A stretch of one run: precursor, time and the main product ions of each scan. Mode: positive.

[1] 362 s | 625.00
top, >70%: 389.251
mid, 10-30%: 114.091 240.175 244.206 252.175 256.206 266.183 291.157 390.254 441.209 563.303 576.385 601.189
low, <10%: 84.960 149.023 201.047 207.066 254.189 279.093 576.886 582.903 607.329

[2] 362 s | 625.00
top, >70%: 389.251
high, 30-70%: 601.188
mid, 10-30%: 114.091 244.206 252.175 256.206 266.174 291.157 390.254 441.209 602.192
low, <10%: 84.959 91.055 149.023 158.154 201.047 240.176 254.190 279.094 282.138 563.303 576.385

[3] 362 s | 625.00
top, >70%: 389.251 601.188
mid, 10-30%: 114.091 158.154 180.175 252.175 256.206 266.175 282.138 291.157 390.254 602.192
low, <10%: 81.070 84.960 91.054 95.086 107.086 135.081 240.175 244.206 254.190 563.301

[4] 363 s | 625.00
top, >70%: 601.188
high, 30-70%: 389.251
mid, 10-30%: 114.092 266.174 602.192
low, <10%: 81.070 91.055 93.070 95.086 107.085 121.101 135.081 158.154 180.175 244.206 252.175 256.206 282.138 291.157 390.254 563.303 603.196

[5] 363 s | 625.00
top, >70%: 601.189
high, 30-70%: 389.251
mid, 10-30%: 266.174 602.192
low, <10%: 81.070 91.054 93.070 95.086 107.085 114.091 135.081 158.154 180.175 244.206 252.175 256.206 282.138 291.157 390.255 563.302 603.195 617.164

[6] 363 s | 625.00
top, >70%: 601.188
mid, 10-30%: 389.250 602.192
low, <10%: 107.085 114.092 135.081 149.023 158.154 180.175 222.127 244.205 252.175 254.190 256.205 266.174 282.137 390.253 508.284 563.303 601.436 603.194 617.162

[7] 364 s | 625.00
top, >70%: 601.188
mid, 10-30%: 389.250 602.192
low, <10%: 84.960 114.091 135.081 149.023 158.154 180.175 222.128 236.143 244.206 252.175 254.191 256.206 266.176 282.138 390.254 508.285 601.436 603.194 617.162

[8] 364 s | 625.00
top, >70%: 601.188
mid, 10-30%: 389.251 602.192
low, <10%: 84.960 114.091 149.024 222.128 236.144 240.175 244.205 252.175 254.191 256.206 266.180 390.254 473.144 477.212 508.284 508.787 601.436 603.195 617.164

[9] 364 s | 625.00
top, >70%: 601.189
mid, 10-30%: 389.251 602.193
low, <10%: 84.960 114.092 149.024 222.128 236.144 240.175 244.206 252.175 254.191 256.206 266.185 390.255 427.267 469.253 508.285 508.787 601.437 603.195 617.163

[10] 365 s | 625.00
top, >70%: 601.189
mid, 10-30%: 222.128 254.191 389.251 602.193
low, <10%: 84.960 114.091 149.024 236.144 240.176 244.207 252.175 256.207 258.221 266.190 279.094 390.254 427.267 469.253 508.284 603.196 617.163

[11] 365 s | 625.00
top, >70%: 601.189
high, 30-70%: 389.251
mid, 10-30%: 114.091 222.128 236.144 252.175 254.191 256.206 602.193
low, <10%: 84.960 149.024 223.133 238.159 240.177 244.206 258.221 266.191 390.254 427.267 508.284 576.386 603.195

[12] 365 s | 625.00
top, >70%: 389.251 601.190
high, 30-70%: 114.092 222.128
mid, 10-30%: 84.960 201.047 207.105 223.133 236.144 240.177 252.175 254.191 256.207 258.221 266.192 279.094 390.255 427.267 602.193
low, <10%: 244.206 563.304 576.386

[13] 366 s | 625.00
top, >70%: 222.128 389.251
high, 30-70%: 114.091 252.174 601.189
mid, 10-30%: 84.960 201.047 207.104 223.132 236.143 240.175 244.206 254.190 256.206 258.221 266.194 279.093 390.254 441.210 563.304 576.387
low, <10%: 228.165

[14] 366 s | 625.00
top, >70%: 222.128 389.251
high, 30-70%: 114.092 252.175 441.210
mid, 10-30%: 84.960 201.047 207.104 210.148 223.132 236.143 240.176 244.207 254.191 256.206 258.222 266.191 279.095 390.255 563.306 576.387 601.190

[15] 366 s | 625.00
top, >70%: 222.128 389.251 441.209
high, 30-70%: 114.091
mid, 10-30%: 84.960 201.047 207.105 223.132 236.144 240.175 244.206 252.175 254.191 256.206 258.222 266.192 267.153 279.093 366.258 390.255 442.215 563.304

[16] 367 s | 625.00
top, >70%: 441.209
high, 30-70%: 114.092 222.128 267.153 389.251
mid, 10-30%: 84.960 135.081 201.048 240.175 244.206 252.175 254.192 256.206 258.222 266.193 279.093 284.180 366.257 387.235 442.214 619.440
low, <10%: 576.385

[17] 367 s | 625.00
top, >70%: 441.209
high, 30-70%: 114.092 222.128 267.153 366.257 389.251
mid, 10-30%: 84.960 135.081 201.047 240.175 244.206 252.175 254.191 256.206 266.192 273.157 279.095 284.180 387.236 442.214 607.330 619.440

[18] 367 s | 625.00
top, >70%: 441.210
high, 30-70%: 114.092 222.128 252.175 256.206 267.153 273.158 366.258 389.251 453.210 607.330 619.440
mid, 10-30%: 84.960 135.081 201.047 240.176 254.190 258.222 266.192 279.094 284.179 387.236

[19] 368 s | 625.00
top, >70%: 114.092 252.175 441.210 607.329 619.439
high, 30-70%: 84.960 135.081 222.128 240.176 254.190 256.206 266.192 267.153 273.158 279.094 366.257 387.235 389.250 453.209 506.356 530.297 563.304

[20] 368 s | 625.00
top, >70%: 114.092 607.330
high, 30-70%: 84.960 135.081 240.176 252.175 254.190 256.206 273.159 387.234 389.250 441.210 453.211 483.930 506.357 530.297 563.305 619.441
mid, 10-30%: 201.047 266.192 279.094 530.800

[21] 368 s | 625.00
top, >70%: 114.092 252.175 254.192 506.356 530.297 607.330
high, 30-70%: 84.960 201.047 240.175 256.206 258.222 266.192 279.095 387.235 389.251 483.929 530.800 563.304 619.438
mid, 10-30%: 133.087 135.081 453.211

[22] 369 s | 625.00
top, >70%: 114.092 254.191 506.356 530.297 607.330
high, 30-70%: 84.960 201.047 234.128 240.175 252.175 256.206 258.221 266.193 279.095 387.235 389.250 530.800 563.303
mid, 10-30%: 135.081 244.206 483.930 576.385

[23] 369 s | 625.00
top, >70%: 114.092 254.191
high, 30-70%: 84.960 201.047 234.127 240.175 252.175 256.206 258.222 266.192 279.093 387.235 389.250 506.357 530.297 530.799 563.304 607.329
mid, 10-30%: 242.191 244.206 433.277 576.387

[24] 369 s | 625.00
top, >70%: 114.091 254.190
high, 30-70%: 84.960 234.128 240.174 252.175 256.206 258.221 266.192 279.094 387.235 506.356 530.297 607.329 619.439
mid, 10-30%: 201.046 244.207 389.249 433.278 530.799 563.303 576.385

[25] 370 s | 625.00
top, >70%: 114.091 254.191 619.439
high, 30-70%: 84.960 201.047 234.127 240.175 252.175 256.205 258.221 266.191 279.094 387.235 607.329
mid, 10-30%: 91.055 210.148 389.250 433.278 530.297 563.304 597.195 603.432

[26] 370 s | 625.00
top, >70%: 114.091 619.440
high, 30-70%: 84.960 201.047 234.128 240.175 252.175 254.191 256.206 258.221 266.191 279.094 387.236 433.276 597.195 607.329
mid, 10-30%: 91.055 210.149 242.190 270.222 389.250 620.443

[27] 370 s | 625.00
top, >70%: 114.092 619.439
high, 30-70%: 84.960 252.175 254.191 256.206 258.221 266.193 387.235 597.194 607.329 620.443
mid, 10-30%: 100.113 201.047 240.176 242.191 262.108 268.211 270.222 279.094 389.252 433.277

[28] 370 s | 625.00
top, >70%: 114.092 619.440
high, 30-70%: 84.960 252.175 254.191 256.206 258.220 266.193 607.330
mid, 10-30%: 201.047 240.176 242.192 262.109 268.209 279.094 349.200 387.235 389.250 407.239 433.277 597.194 620.443

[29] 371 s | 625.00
top, >70%: 114.092 619.439
high, 30-70%: 84.960 240.176 252.175 254.191 256.206 258.222 266.192 279.094 433.278 607.331 620.444
mid, 10-30%: 91.055 201.047 242.191 262.108 270.223 387.235 389.251 407.238 597.194

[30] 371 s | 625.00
top, >70%: 114.091 254.191 381.131 619.439
high, 30-70%: 84.960 91.055 201.047 240.177 252.176 256.206 258.222 266.192 270.223 279.094 329.137 433.277 498.604 607.331
mid, 10-30%: 242.192 387.234 389.249 597.194

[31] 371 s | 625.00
top, >70%: 381.131
high, 30-70%: 114.091 254.191 258.222 329.136
mid, 10-30%: 84.960 91.054 201.047 252.175 256.205 266.192 270.221 279.094 382.134 389.249 433.275 461.143 498.603 498.937 597.195 607.331 619.439

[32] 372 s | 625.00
top, >70%: 381.131
high, 30-70%: 329.136
mid, 10-30%: 84.960 91.054 114.091 252.175 254.190 258.222 266.191 382.135 461.143 597.194
low, <10%: 201.046 207.065 256.206 265.108 279.094 281.116 433.277 498.605 552.310 607.329

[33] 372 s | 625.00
top, >70%: 381.130
high, 30-70%: 329.136
mid, 10-30%: 91.054 114.091 252.174 254.190 382.134
low, <10%: 84.960 201.047 207.066 236.144 256.206 258.222 265.108 266.192 279.094 330.139 433.277 461.141 552.309 597.194 607.329

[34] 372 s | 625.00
top, >70%: 381.131
high, 30-70%: 329.136
mid, 10-30%: 91.054 382.135
low, <10%: 84.960 105.034 114.091 201.047 207.066 236.144 252.175 254.190 256.206 258.222 265.108 266.192 270.222 279.095 330.139 433.277 461.142 552.311

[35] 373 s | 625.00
top, >70%: 381.131
mid, 10-30%: 91.054 329.136 382.134
low, <10%: 84.960 105.033 114.092 128.063 201.047 207.066 236.144 252.176 254.191 256.206 258.222 265.107 266.192 270.221 279.094 330.140 461.141 552.310

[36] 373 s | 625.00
top, >70%: 381.131
high, 30-70%: 329.136
mid, 10-30%: 91.054 382.134
low, <10%: 84.960 105.034 114.092 128.063 149.024 207.066 236.144 252.175 254.191 256.206 258.223 265.108 266.192 270.222 279.093 330.139 461.141 552.311

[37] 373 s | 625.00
top, >70%: 381.131
high, 30-70%: 329.136
mid, 10-30%: 91.054 382.134
low, <10%: 84.960 105.034 114.091 149.024 201.048 207.066 236.144 252.174 254.191 256.206 258.222 265.108 266.193 270.221 279.094 330.139 461.142 607.330

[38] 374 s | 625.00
top, >70%: 381.131
high, 30-70%: 329.136
mid, 10-30%: 91.054 114.092 254.192 270.222 382.134
low, <10%: 84.960 105.034 128.063 149.024 201.047 207.066 240.175 252.175 256.206 258.222 266.191 279.094 330.139 461.142 607.329

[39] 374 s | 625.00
top, >70%: 381.131
high, 30-70%: 329.137
mid, 10-30%: 91.055 114.091 254.191 266.192 270.222 382.134
low, <10%: 84.960 149.024 201.048 207.066 238.160 252.175 256.206 258.222 279.094 330.140 461.142 513.276 607.328 619.439

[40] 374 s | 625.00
top, >70%: 381.131
high, 30-70%: 114.092 238.159 254.191 270.222 329.136
mid, 10-30%: 84.960 91.054 201.047 240.175 252.175 256.206 258.221 266.193 279.095 382.134 461.141 513.279 513.613 607.330 619.439
low, <10%: 149.025

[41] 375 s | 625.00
top, >70%: 238.159
high, 30-70%: 114.092 254.191 258.222 266.192 270.222 329.135 381.130 461.142 619.439
mid, 10-30%: 84.960 91.054 149.024 201.047 222.127 239.164 252.175 256.206 265.108 279.094 513.281 607.331

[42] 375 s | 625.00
top, >70%: 238.159
high, 30-70%: 114.092 254.191 461.142
mid, 10-30%: 84.960 149.024 180.081 201.048 207.066 222.128 239.163 252.175 258.221 262.108 265.108 266.192 270.222 279.093 329.136 381.132 607.329 619.441

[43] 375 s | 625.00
top, >70%: 238.159
high, 30-70%: 114.091 222.127 254.191 262.108 461.142 607.330
mid, 10-30%: 84.960 149.024 180.081 201.046 207.066 223.133 239.163 252.175 256.206 258.221 265.108 266.191 270.222 279.094 619.438

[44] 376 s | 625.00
top, >70%: 222.128 238.159 262.108
high, 30-70%: 114.092 149.023 252.175 254.190 258.221 265.107 266.192 461.142 607.330
mid, 10-30%: 84.960 152.107 180.081 201.047 207.065 223.133 239.163 256.206 270.222 279.094

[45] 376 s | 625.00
top, >70%: 152.107 222.128 238.159 254.191 262.108
high, 30-70%: 84.960 114.092 124.112 149.023 207.066 252.176 258.222 265.108 266.192 270.222 279.094 292.189 461.141 607.330
mid, 10-30%: 201.047 256.207 574.325

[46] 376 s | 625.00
top, >70%: 152.107 254.191
high, 30-70%: 114.091 124.113 149.024 222.128 238.159 252.176 258.222 262.108 266.192 292.189 461.142 485.179 574.325 607.331
mid, 10-30%: 84.960 201.047 207.067 265.107 270.222 279.095

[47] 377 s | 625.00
top, >70%: 152.107
high, 30-70%: 114.092 124.112 222.128 238.159 252.174 254.191 258.222 266.192 292.189 485.179
mid, 10-30%: 84.960 100.113 149.023 262.108 268.207 270.222 279.094 322.286 461.142 574.323 607.330

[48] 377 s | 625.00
top, >70%: 152.107 485.179
high, 30-70%: 114.091 124.112 222.128 238.160 252.176 254.191 258.222 266.192 292.189 322.285
mid, 10-30%: 84.960 100.112 248.144 268.208 270.222 279.094 461.142 486.182 571.179 574.325

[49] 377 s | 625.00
top, >70%: 485.178
high, 30-70%: 114.091 152.107 238.159 254.191 292.189 571.179
mid, 10-30%: 84.960 124.112 201.047 222.128 248.144 252.176 258.222 266.192 268.206 270.222 279.094 281.116 322.286 329.137 486.183

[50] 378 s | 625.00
top, >70%: 485.178
high, 30-70%: 114.092 152.107 254.191 571.179
mid, 10-30%: 84.960 201.048 222.128 238.160 252.176 258.221 266.191 268.206 270.221 281.115 292.189 322.285 329.136 397.126 427.229 486.183 527.955

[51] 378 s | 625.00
top, >70%: 397.126 485.178
high, 30-70%: 114.091 254.191 258.222 266.192 268.207 322.285 571.179
mid, 10-30%: 84.960 149.024 152.107 201.047 222.128 238.159 252.175 261.110 270.222 279.094 281.115 427.229 527.955

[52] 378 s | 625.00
top, >70%: 397.126
high, 30-70%: 114.092 254.191 258.222 266.191 268.207 485.179
mid, 10-30%: 84.960 149.024 201.047 207.065 222.129 252.175 261.110 270.222 279.093 281.115 322.285 353.229 398.130 479.132 571.179

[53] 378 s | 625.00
top, >70%: 397.127
high, 30-70%: 114.092 149.024 207.066 258.222 266.192 268.207 479.133
mid, 10-30%: 84.960 222.128 229.048 236.144 252.175 254.191 261.111 265.107 270.222 322.286 353.230 398.130 485.180 547.383

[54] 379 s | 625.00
top, >70%: 397.126
high, 30-70%: 114.091 149.024 207.066 236.143 254.191 258.222 266.191 268.207 270.222 353.230 418.331 479.132
mid, 10-30%: 84.960 222.128 229.049 252.176 261.111 265.108 279.095 398.131 547.383

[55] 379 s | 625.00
top, >70%: 353.230
high, 30-70%: 84.960 114.092 149.024 207.066 236.144 254.191 258.222 266.192 268.208 369.197 397.127 418.332 479.133
mid, 10-30%: 77.039 91.054 265.108 270.222 279.095 331.276 354.234 380.183

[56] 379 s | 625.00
top, >70%: 353.229
high, 30-70%: 369.195 418.332
mid, 10-30%: 114.091 149.024 207.065 236.143 254.191 258.222 266.192 268.207 270.222 331.275 354.233 375.212 380.184 397.125 479.131
low, <10%: 84.960 91.054 252.175 607.332

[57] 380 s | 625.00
top, >70%: 353.229
high, 30-70%: 369.195
mid, 10-30%: 254.191 258.222 354.233 375.212 380.183 418.332
low, <10%: 91.054 114.092 149.024 207.066 236.143 251.096 266.191 267.068 270.221 331.275 333.173 370.198 376.215 381.189

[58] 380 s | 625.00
top, >70%: 353.229
high, 30-70%: 369.195 380.184
mid, 10-30%: 354.233 375.212
low, <10%: 91.054 105.071 114.092 251.096 254.191 258.222 266.191 267.068 270.222 277.216 331.275 333.174 370.200 376.216 381.187 385.167 418.332

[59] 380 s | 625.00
top, >70%: 353.230
high, 30-70%: 369.195 380.184
mid, 10-30%: 354.233 375.212 381.188
low, <10%: 91.054 114.092 251.096 252.176 254.191 258.222 266.191 267.068 270.222 277.216 333.174 370.199 376.215 385.168 387.169 493.170

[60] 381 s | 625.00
top, >70%: 353.229
high, 30-70%: 369.195 380.183
mid, 10-30%: 149.023 354.233 375.212 381.187
low, <10%: 91.054 114.092 121.028 207.066 251.096 252.175 254.191 258.222 265.108 266.191 267.068 270.221 333.174 370.199 493.168

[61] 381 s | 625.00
top, >70%: 353.229 380.183
high, 30-70%: 149.023 369.195
mid, 10-30%: 121.029 207.066 252.175 266.191 354.233 375.211 381.187 395.073 417.055 493.168
low, <10%: 91.054 114.092 239.121 254.190 258.222 265.107 270.222 339.211

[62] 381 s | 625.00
top, >70%: 149.024 353.230
high, 30-70%: 121.029 369.196 380.184 395.074
mid, 10-30%: 114.092 151.032 207.066 239.122 252.175 254.191 258.222 265.108 266.191 270.222 339.210 354.233 381.188 396.078 417.056 493.169

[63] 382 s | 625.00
top, >70%: 149.023 395.074
high, 30-70%: 121.029
mid, 10-30%: 151.033 207.065 252.175 266.191 353.229 380.184 396.077 417.056 493.168
low, <10%: 114.091 150.027 204.981 254.191 258.222 265.107 270.222 339.210 369.195 411.040

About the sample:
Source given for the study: cover crops
Study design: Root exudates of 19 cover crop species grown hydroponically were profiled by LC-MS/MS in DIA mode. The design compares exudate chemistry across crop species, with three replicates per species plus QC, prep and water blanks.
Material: root exudate
Method: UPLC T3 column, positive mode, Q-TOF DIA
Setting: hydroponic
Study: CoverCrop RootExudates LCMS/MS DIA
